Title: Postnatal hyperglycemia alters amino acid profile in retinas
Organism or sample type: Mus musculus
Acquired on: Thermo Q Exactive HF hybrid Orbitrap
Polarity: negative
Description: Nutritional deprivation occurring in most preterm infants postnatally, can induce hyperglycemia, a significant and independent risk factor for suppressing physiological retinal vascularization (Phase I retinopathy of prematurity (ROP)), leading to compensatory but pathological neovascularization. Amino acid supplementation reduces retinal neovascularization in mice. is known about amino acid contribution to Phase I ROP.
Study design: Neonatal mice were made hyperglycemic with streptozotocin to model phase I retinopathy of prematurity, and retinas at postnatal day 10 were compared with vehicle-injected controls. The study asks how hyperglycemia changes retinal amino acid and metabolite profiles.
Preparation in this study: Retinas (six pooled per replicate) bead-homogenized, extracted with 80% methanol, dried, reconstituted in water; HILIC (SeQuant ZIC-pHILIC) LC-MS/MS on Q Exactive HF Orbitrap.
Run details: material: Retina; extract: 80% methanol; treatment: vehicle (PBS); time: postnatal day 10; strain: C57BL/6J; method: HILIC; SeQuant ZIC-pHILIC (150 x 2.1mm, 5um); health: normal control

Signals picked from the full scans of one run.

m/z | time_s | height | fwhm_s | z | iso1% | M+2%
229.1439 | 327 | 4.0e4 | 34 | - | - | -
271.9821 | 327 | 3.5e4 | 15 | - | - | -
114.0675 | 327 | 2.4e4 | 21 | - | - | -
289.9926 | 327 | 1.7e4 | 18 | - | - | -
206.0097 | 328 | 7.6e4 | 17 | - | - | -
355.0251 | 328 | 3.2e4 | 12 | - | - | -
165.9793 | 328 | 2.3e4 | 8 | - | - | -
250.9952 | 328 | 1.8e4 | 20 | - | - | -
376.1225 | 329 | 1.6e4 | 23 | - | - | -
151.0114 | 331 | 2.2e4 | 15 | - | - | -
136.9903 | 331 | 1.7e4 | 20 | - | - | -
72.0079 | 334 | 1.9e4 | 46 | - | - | -
165.9780 | 335 | 3.6e4 | 23 | - | - | -
252.0874 | 336 | 6.4e4 | 23 | 1 | 14 | -
292.1400 | 336 | 5.1e4 | 24 | - | - | -
455.0969 | 336 | 3.3e4 | 10 | - | - | -
167.0163 | 336 | 2.6e4 | 19 | - | - | -
179.0340 | 336 | 1.7e4 | 20 | - | - | -
477.0788 | 336 | 1.7e4 | 10 | - | - | -
222.0765 | 337 | 8.3e4 | 23 | - | - | -
162.0220 | 337 | 7.5e4 | 19 | - | - | -
230.1392 | 337 | 2.5e4 | 26 | - | - | -
378.1166 | 337 | 1.5e4 | 10 | - | - | -
166.0290 | 339 | 1.7e4 | 10 | - | - | -
186.1490 | 339 | 1.6e4 | 26 | - | - | -
134.0730 | 340 | 1.2e5 | 6 | - | - | -
192.0327 | 340 | 7.1e4 | 24 | - | - | -
187.1079 | 340 | 1.6e4 | 39 | - | - | -
255.0475 | 340 | 1.5e4 | 18 | - | - | -
434.0280 | 341 | 2.1e4 | 31 | - | - | -
348.0135 | 341 | 2.0e4 | 29 | - | - | -
196.0399 | 341 | 1.8e4 | 21 | - | - | -
106.0200 | 342 | 6.2e4 | 29 | - | - | -
394.0356 | 342 | 5.6e4 | 30 | - | - | -
107.0150 | 342 | 2.7e4 | 20 | - | - | -
489.1742 | 342 | 2.7e4 | 12 | - | - | -
84.0191 | 344 | 4.9e4 | 19 | - | - | -
69.0082 | 344 | 2.4e4 | 21 | - | - | -
372.0537 | 344 | 2.3e4 | 32 | - | - | -
459.1306 | 344 | 2.2e4 | 9 | - | - | -
